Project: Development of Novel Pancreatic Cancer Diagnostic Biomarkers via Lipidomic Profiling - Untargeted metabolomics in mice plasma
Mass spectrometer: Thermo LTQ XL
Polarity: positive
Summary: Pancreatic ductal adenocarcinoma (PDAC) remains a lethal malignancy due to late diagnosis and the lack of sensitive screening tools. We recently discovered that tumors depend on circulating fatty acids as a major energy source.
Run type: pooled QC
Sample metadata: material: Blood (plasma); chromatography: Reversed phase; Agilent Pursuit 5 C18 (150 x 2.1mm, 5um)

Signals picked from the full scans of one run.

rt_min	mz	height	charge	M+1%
14.13	259.189	1.3e6	-	-
14.20	309.202	1.0e6	-	-
14.20	905.752	6.0e5	-	-
14.30	414.267	4.0e5	-	-
14.37	83.046	5.8e5	-	-
14.65	414.267	4.6e5	-	-
14.68	83.046	6.3e5	-	-
14.70	158.963	4.6e5	-	-
14.85	282.174	5.4e5	-	-
14.85	158.963	4.9e5	-	-
14.93	158.963	4.9e5	-	-
14.96	83.046	6.4e5	-	-
15.06	301.140	8.4e6	1	17
15.06	365.301	1.0e6	-	-
15.06	393.296	7.3e5	-	-
15.07	413.264	2.1e6	-	-
15.28	414.267	5.7e5	-	-
15.29	83.046	5.1e5	-	-
15.52	158.963	5.1e5	-	-
15.80	369.350	2.5e6	1	26
15.80	671.572	1.8e6	1	50
16.05	282.174	5.1e5	-	-
16.27	561.555	1.3e6	-	-
16.41	282.174	5.5e5	-	-
16.43	281.171	3.9e6	-	-
16.43	158.963	5.5e5	-	-
16.54	414.268	5.3e5	-	-
16.55	171.098	7.1e5	-	-
16.69	158.963	4.6e5	-	-
16.83	83.046	4.2e5	-	-
16.83	100.998	3.8e5	-	-
16.84	135.101	3.9e5	-	-
16.95	100.998	3.9e5	-	-
17.00	157.070	4.1e5	-	-
17.09	414.267	3.7e5	-	-
17.15	115.014	7.2e5	-	-
17.19	143.045	1.2e6	-	-
17.29	195.035	7.6e5	-	-
17.58	362.925	5.9e5	-	-
17.58	90.976	1.2e6	-	-
17.58	294.937	7.0e5	-	-
17.59	226.950	3.5e6	-	-
17.59	158.963	2.4e6	-	-
17.59	83.046	1.1e6	-	-
17.59	134.117	5.6e5	-	-
17.59	118.122	4.9e5	-	-
17.63	288.921	4.6e5	-	-
17.67	220.933	5.4e5	-	-
17.68	152.946	6.6e5	-	-
17.74	205.074	6.4e6	1	9
17.74	189.096	4.1e6	1	13
17.74	177.042	9.0e5	-	-
17.74	163.027	6.5e5	-	-
17.75	274.974	6.3e5	-	-
17.75	116.985	4.8e5	-	-
17.76	129.039	1.0e6	-	-
17.76	145.016	7.5e6	-	-
17.77	161.065	1.0e6	-	-
17.77	191.022	8.6e5	-	-
17.88	185.092	3.7e5	-	-
17.88	143.045	3.1e5	-	-
18.04	288.288	2.8e5	-	-
18.11	149.022	4.2e5	-	-
18.15	191.022	2.4e5	-	-
18.21	149.116	2.4e5	-	-
18.22	391.282	2.3e5	-	-
18.30	149.036	4.5e5	-	-
18.30	369.350	2.7e5	-	-
18.33	177.042	2.3e5	-	-
18.41	149.116	2.5e5	-	-
18.41	191.022	2.4e5	-	-
18.42	121.122	1.7e7	-	-
18.42	195.035	3.5e5	-	-
18.58	149.116	2.9e5	-	-
18.71	149.116	2.7e5	-	-
18.75	149.035	4.8e5	-	-
18.84	115.231	2.7e5	-	-
18.90	149.022	5.0e5	-	-
18.98	149.023	4.9e5	-	-
19.15	149.022	6.0e5	-	-
19.15	115.231	2.7e5	-	-
19.32	149.034	6.0e5	-	-
19.43	115.243	2.7e5	-	-
19.79	205.085	3.0e5	-	-
19.84	195.035	3.1e5	-	-
19.95	115.242	2.8e5	-	-
